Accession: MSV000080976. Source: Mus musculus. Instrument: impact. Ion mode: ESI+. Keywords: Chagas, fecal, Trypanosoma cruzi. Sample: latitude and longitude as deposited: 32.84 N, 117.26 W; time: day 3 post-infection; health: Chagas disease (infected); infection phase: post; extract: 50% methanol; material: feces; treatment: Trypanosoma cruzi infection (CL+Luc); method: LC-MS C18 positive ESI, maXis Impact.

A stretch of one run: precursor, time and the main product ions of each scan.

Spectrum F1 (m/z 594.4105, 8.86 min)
- +++, > 30 %: 389.247 447.295 117.096 563.367 175.137 115.078 505.335 331.205 419.262 523.310 99.084 371.244 449.275 581.349 591.377 89.064 197.119 445.296 429.280 313.198 363.199 177.114 408.236
- ++, 10–30 %: 591.723 467.312 147.109

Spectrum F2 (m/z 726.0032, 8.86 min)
- +++, > 30 %: 117.095 175.136 389.253 115.078 233.177 505.337 447.291 186.128 157.126 505.297 621.394 722.997 313.196
- ++, 10–30 %: 563.382 679.422 722.485 108.090 563.340 389.226 99.085 186.111 699.478 87.049 175.099 723.796 234.182 703.790 176.139 117.059 680.454 448.267 354.081 157.106 371.247 331.210 561.327

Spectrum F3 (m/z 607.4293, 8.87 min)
- +++, > 30 %: 389.252 117.095 175.135 605.722 567.337 393.207 447.291 233.178 313.200 331.211 605.396 133.089 509.302 186.127 411.244 505.336 371.242 563.367
- ++, 10–30 %: 440.268 499.314 157.122 469.287 144.080 451.253 448.298 177.115 87.049 390.257 115.080 527.329 99.084 564.375

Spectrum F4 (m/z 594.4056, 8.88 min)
- +++, > 30 %: 447.291 117.096 389.253 505.331 175.136 331.214 349.188 115.079 133.088
- ++, 10–30 %: 360.212 407.227 177.115 591.051 371.243 581.354 563.376 313.199 166.093 233.177 506.336 418.251 591.379 465.268 476.298 523.310 157.123 87.050 592.382 545.369

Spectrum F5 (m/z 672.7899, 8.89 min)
- +++, > 30 %: 670.454 670.957
- ++, 10–30 %: 669.447 669.950 117.094
- +, ≤ 10 %: 133.090 177.114 99.085 175.135 233.178 89.063 669.394 157.127 581.359 87.048 151.087 447.257 377.215 349.182 305.159 609.385 639.392 479.281 551.338 447.285 391.235 389.251 390.251 393.204 421.249 407.227 667.434 670.693 313.201 363.199

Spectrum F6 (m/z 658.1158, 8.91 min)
- +++, > 30 %: 133.090 117.095 175.137 493.300 177.115 89.064 447.297 505.323 115.080 99.085 425.270 363.199 233.178 507.310 87.048 405.246 491.324 144.083 319.175 371.241 157.126 637.412 103.041 407.221 579.371
- ++, 10–30 %: 655.417 197.119 595.361 331.191 653.409 656.436 389.254 108.090 565.353

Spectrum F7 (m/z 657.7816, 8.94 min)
- +++, > 30 %: 117.094 175.136 133.088 99.084 447.290 157.126 655.427 89.066 389.252 621.421
- ++, 10–30 %: 233.176 87.049 653.410 313.200 115.079 505.339 639.381 166.094 144.079 197.120 491.325 549.364 564.371 503.317 655.936 654.748 433.264 363.201 177.116 654.414 221.142 493.309

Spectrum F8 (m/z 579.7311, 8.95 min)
- +++, > 30 %: 175.135 389.251 447.291 299.139 505.334 313.195 576.362 117.094 233.177 541.860
- ++, 10–30 %: 87.049 421.239 479.278 371.243 577.378 563.365 576.699

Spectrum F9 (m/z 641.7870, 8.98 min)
- +++, > 30 %: 117.095 133.089 447.288 115.079 505.333 638.718 639.401 177.119 233.177 389.258 563.375 99.085 621.418 639.749 87.049
- ++, 10–30 %: 157.126 433.279 437.236 144.078 313.199 175.136 639.659 493.301 393.208 495.295 89.063 371.241 448.292 640.083 491.306 639.045 611.384 549.349 638.375

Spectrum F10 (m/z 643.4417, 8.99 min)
- +++, > 30 %: 117.094 447.296 175.136 115.080 389.250 133.090 331.212 621.413 505.330 233.178 433.273
- ++, 10–30 %: 563.374 371.242 99.083 313.198 89.063 81.036 491.315 375.234 641.417 640.413 495.275 554.366 519.341 349.185 640.078 549.344 603.407 553.325 641.940 437.240 177.117 157.124

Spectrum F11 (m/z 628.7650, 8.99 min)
- +++, > 30 %: 447.295 117.094 625.393 175.137 389.251 505.335 133.089 89.064 108.089 433.281 313.203 99.085 177.114 331.208 157.125 565.358 87.050 103.043 418.235 447.254 393.209 446.276 623.395 319.176 405.239
- ++, 10–30 %: 506.333 361.219 233.177 625.741 342.214 463.282 507.314

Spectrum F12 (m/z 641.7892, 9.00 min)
- +++, > 30 %: 175.137 117.095 639.415 389.251 447.292 563.371 505.337 233.178 491.315 313.202 621.415 133.089 157.126 640.081 87.048 638.381 437.243 607.389 639.743 611.365
- ++, 10–30 %: 371.241 448.292 433.266 625.380 639.660 553.326 639.042 481.259 331.212 638.725 495.280 578.369 255.157 157.106 462.284 351.223

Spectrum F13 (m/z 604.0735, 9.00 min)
- +++, > 30 %: 601.064 600.728 117.095 447.294 601.397 389.251 601.733
- ++, 10–30 %: 313.203 87.048 175.134 331.207 377.180 371.236 505.332 233.180 133.089 551.303 435.221 563.363 89.065 103.044 493.256 461.289 447.248 403.227 115.079 361.223 548.838

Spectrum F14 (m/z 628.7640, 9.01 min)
- +++, > 30 %: 355.072 117.095 175.136 505.335 447.296 621.420 389.250 223.066 393.212 299.061 133.089 115.079 356.070 371.238 177.116 87.048 331.214 509.286 157.125
- ++, 10–30 %: 448.292 498.310 563.381 99.085 567.333 313.199 625.377 469.285 144.081 440.269 371.103 89.064 225.047 233.179 579.358

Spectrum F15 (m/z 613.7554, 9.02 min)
- +++, > 30 %: 611.387 611.888 117.095 447.293
- ++, 10–30 %: 505.332 175.137 133.089 389.247 331.208 483.287 610.725 563.368 177.115 611.071 407.227 363.161 588.887
- +, ≤ 10 %: 223.068 357.072 305.157 157.125 313.195 100.089 356.071 390.256 595.350 433.282 233.175 87.047 285.008

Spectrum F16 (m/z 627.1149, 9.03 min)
- +++, > 30 %: 355.071 223.066 299.063 285.011 371.102
- ++, 10–30 %: 356.074 359.029 225.046 447.293 117.095 389.251 393.212 505.335 281.051 175.137 357.073 625.389 300.064 563.374
- +, ≤ 10 %: 372.098 624.739 429.088 233.179 625.070 440.272 133.088 266.999 429.279 373.085 509.293 297.078 87.048 567.329 469.291 621.423 498.312

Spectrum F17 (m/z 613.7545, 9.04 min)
- +++, > 30 %: 611.387 117.094 447.292 355.069 611.891 505.341 389.253 133.089 356.074 563.376 175.135
- ++, 10–30 %: 99.085 285.011 89.065 223.066 523.304 331.205 357.069 313.202 581.349 611.066 564.378 487.327 506.337 371.244 87.048 349.185 407.221 286.009 371.102 299.060 233.178 255.160

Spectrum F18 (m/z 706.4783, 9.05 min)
- +++, > 30 %: 117.095 175.134 177.115 87.049 115.078 133.091 389.244 233.175
- ++, 10–30 %: 144.080 157.125 681.434 393.205 166.095 89.065 449.276 99.085 670.964 579.367 505.314 564.377 349.184 671.456 703.459 447.284 593.380 391.226 255.156 498.306 621.414 611.367 649.107 419.261 697.455 433.270 581.352 197.117

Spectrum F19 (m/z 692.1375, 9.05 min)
- +++, > 30 %: 117.095 175.135 133.089 115.078 157.125 99.084 447.286 505.336 177.117 389.249 89.064 233.176 667.425
- ++, 10–30 %: 87.048 623.392 689.433 681.447 689.106 563.374 679.456 595.360 144.081 535.344 621.421 371.239 435.256 562.371 363.197 609.380 651.430 419.259

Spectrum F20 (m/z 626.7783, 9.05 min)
- +++, > 30 %: 355.071 223.065 299.063 285.011
- ++, 10–30 %: 356.070 359.029 225.046 371.102 357.068 624.739 281.052 389.249 447.291 300.061 625.068 224.064 505.331 429.090 233.175 563.377 133.089
- +, ≤ 10 %: 175.135 167.059 115.079 372.099 297.084 117.095 393.210 313.202 341.020 149.049 411.253 87.049 301.063 73.051 360.028

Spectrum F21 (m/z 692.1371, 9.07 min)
- +++, > 30 %: 117.096 175.136 133.088 89.064 233.177 99.084 87.049 177.112 157.126 115.077 447.286 144.079 389.253
- ++, 10–30 %: 689.452 349.186 563.376 505.337 679.457 651.426 621.409 333.186 551.340 435.256 689.125 151.089 108.091 639.385 197.118 97.069 407.226 469.290 405.251 440.264 451.249 637.417

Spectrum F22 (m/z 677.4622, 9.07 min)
- +++, > 30 %: 117.095 133.088 175.136 233.180 115.080 99.085 89.064 653.408 674.445 177.116 405.248 389.238 674.773 621.415
- ++, 10–30 %: 349.189 151.086 551.341 144.080 449.268 87.049 157.127 447.291 507.314 463.285 595.369 374.228 495.247 381.235 565.360 461.291

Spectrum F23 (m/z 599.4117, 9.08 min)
- +++, > 30 %: 117.095 389.250 175.135 447.297 133.091 595.365 89.065 505.330 563.381 87.048 371.239 115.081 421.244 512.324 157.125 363.200
- ++, 10–30 %: 313.198 99.085 596.387 537.324 305.162 479.277 233.178 390.255 215.150 331.209 177.113 396.243 461.289

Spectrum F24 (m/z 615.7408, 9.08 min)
- +++, > 30 %: 615.739
- ++, 10–30 %: 117.095 389.250 505.321 447.297 563.370
- +, ≤ 10 %: 175.136 331.198 349.184 418.252 144.081 581.354 523.304 612.391 465.269 177.113 407.226 448.296 447.776 389.735 133.091 476.295 371.241 429.286 115.076 535.336

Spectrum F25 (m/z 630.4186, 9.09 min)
- +++, > 30 %: 355.071 223.066 630.416 299.064 356.070 285.013
- ++, 10–30 %: 225.045 371.103 359.028 357.069 224.067 281.053 117.096 360.027 87.048
- +, ≤ 10 %: 447.291 167.059 73.053 300.065 389.251 372.102 505.337 429.085 115.079 393.210 373.089 266.996 621.427 149.049 226.045 286.007 341.021 563.372 498.307 297.083 175.136

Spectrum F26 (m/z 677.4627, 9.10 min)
- +++, > 30 %: 117.095 175.134 89.064 133.089
- ++, 10–30 %: 87.049 157.126 99.085 389.250 563.370 403.248 674.444 115.082 233.177 463.288 521.327 477.304 407.225 449.271 637.413 405.247 493.300 166.095 491.282 177.116 108.090 593.388 653.402 361.221 505.324 623.403 651.424 349.189 447.290 579.363 103.041 595.363

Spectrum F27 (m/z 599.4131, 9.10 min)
- +++, > 30 %: 505.338 447.296 389.251 175.134 117.095 233.176 595.366 390.254 331.210 99.083 363.203 448.303 596.383 305.162 173.103 596.054 479.279 421.241 506.339 595.890 537.329 429.284 115.079 563.370 313.203 454.283 133.090
- ++, 10–30 %: 512.325 380.248 157.127 487.326

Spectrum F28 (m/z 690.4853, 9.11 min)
- +++, > 30 %: 117.094 133.089 175.135 233.177 389.251 87.049 688.441 115.079 447.286 679.462 144.079 687.413 505.331 664.434 419.261 688.119 593.376
- ++, 10–30 %: 688.775 535.342 621.418 157.128 99.086 405.249 177.115 371.237 664.770 565.363 563.376 622.396 665.435 564.358 641.368 331.214 313.200

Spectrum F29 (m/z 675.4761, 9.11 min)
- +++, > 30 %: 117.094 175.137 157.125 99.084 115.079 133.090 505.334 233.178 563.371 177.115 89.065 449.271 535.357 447.293
- ++, 10–30 %: 477.299 673.436 405.249 673.077 391.233 668.430 651.444 333.190 623.391 498.316 166.092 649.424 672.732 87.049 579.372 411.252 593.390 625.384 366.225 669.398 607.399 611.365

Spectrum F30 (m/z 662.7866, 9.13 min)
- +++, > 30 %: 117.094 175.137 133.090 659.695 659.950 505.335 233.179 447.292 659.446 89.063 659.758 389.250 157.125 477.309
- ++, 10–30 %: 621.414 177.116 115.078 579.375 144.082 535.342 313.196 363.201 660.102 405.247 87.049 403.250 660.200 99.083 523.313 567.302 421.243 565.356

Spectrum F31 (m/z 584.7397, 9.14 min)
- +++, > 30 %: 301.157 582.368 389.247 447.292 563.384 175.135 505.331 117.094 299.145 89.063 331.211 461.291 157.127 377.216 157.107 375.235 133.091
- ++, 10–30 %: 345.214 551.346 435.251 313.200 374.229 291.216 461.804 99.085 186.127

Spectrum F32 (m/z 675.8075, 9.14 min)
- +++, > 30 %: 175.136 673.774 117.095 447.290 133.090 177.114 505.332 563.374 233.178 389.253 87.048 673.438 115.080 99.084 621.414 433.272 649.764 157.125 571.358 674.092 89.064 597.347
- ++, 10–30 %: 491.318 81.035 593.388 650.096 371.243 513.316 655.386 487.330 539.307 549.362 331.209 607.409

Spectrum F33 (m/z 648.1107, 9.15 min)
- +++, > 30 %: 117.094 175.135 87.048 389.249 133.089 177.116 115.081 233.178 645.085 89.062 419.259 563.377 144.081 505.328 313.204 433.282 477.292 99.086 377.217 644.760 565.352 157.125 186.126 609.378 393.212 507.314 447.290
- ++, 10–30 %: 607.395 637.411

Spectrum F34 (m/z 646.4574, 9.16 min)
- +++, > 30 %: 117.095 133.090 175.135 447.293 644.758 505.332 389.251 419.261 89.064 549.358 535.344 439.277 157.127 609.382 643.406 643.161 233.176 144.081 377.212 637.400 99.084 115.078 177.115 313.207 623.394
- ++, 10–30 %: 403.249 375.228 396.239 463.289

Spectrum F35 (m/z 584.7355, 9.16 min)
- +++, > 30 %: 447.293 301.153 582.869 582.362 581.716 505.333 389.252 117.093 175.136 299.145 551.337 491.322 331.209 390.250 576.370 493.304 354.079

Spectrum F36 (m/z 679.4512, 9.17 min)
- +++, > 30 %: 679.449
- ++, 10–30 %: 117.095 505.331 677.409 175.136 389.253 447.295 133.091 621.416 331.210 655.393 313.197
- +, ≤ 10 %: 571.355 115.081 484.296 600.387 542.833 563.375 157.126 564.375 481.260 87.048 89.065 291.220 186.128 233.175 455.274 597.353 310.175 397.235 539.306 144.080 99.084 513.308 177.115

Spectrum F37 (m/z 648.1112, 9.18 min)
- +++, > 30 %: 117.094 175.134 447.293 505.333 389.252 133.089 621.423 99.084 563.372 233.175 625.375 549.359 89.065 115.078 144.082
- ++, 10–30 %: 393.214 157.126 331.211 411.251 493.299 433.275 371.243 644.757 551.338 429.274 609.383 403.251

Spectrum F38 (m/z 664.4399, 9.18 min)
- +++, > 30 %: 664.438
- ++, 10–30 %: 505.332 117.094 447.293 389.252 175.136 563.378
- +, ≤ 10 %: 133.090 404.241 621.427 437.236 313.200 491.307 549.350 166.093 115.079 611.362 553.321 89.065 433.263 331.206 186.126 520.320 495.281 99.083 157.124 462.285 233.178 87.049 622.416 578.859 393.209 448.297

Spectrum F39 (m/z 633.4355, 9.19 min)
- +++, > 30 %: 117.096 175.135 133.089 87.047 447.289 157.127 505.336 389.252 630.417 630.744 331.210 621.416 463.281 477.305 467.300 319.176 491.321 233.179 595.361 421.238 435.261 361.219 363.201 563.369 115.079 523.306 177.118 631.909 565.358

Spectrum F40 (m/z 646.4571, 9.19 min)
- +++, > 30 %: 117.095 389.248 447.298 133.090 505.331 563.375 175.136 89.063 644.750 643.404 621.422 644.417 625.377 644.088 313.198 177.116 393.209
- ++, 10–30 %: 451.252 498.310 620.078 411.240 491.320 99.084 233.177 567.339 432.272 331.212 371.236
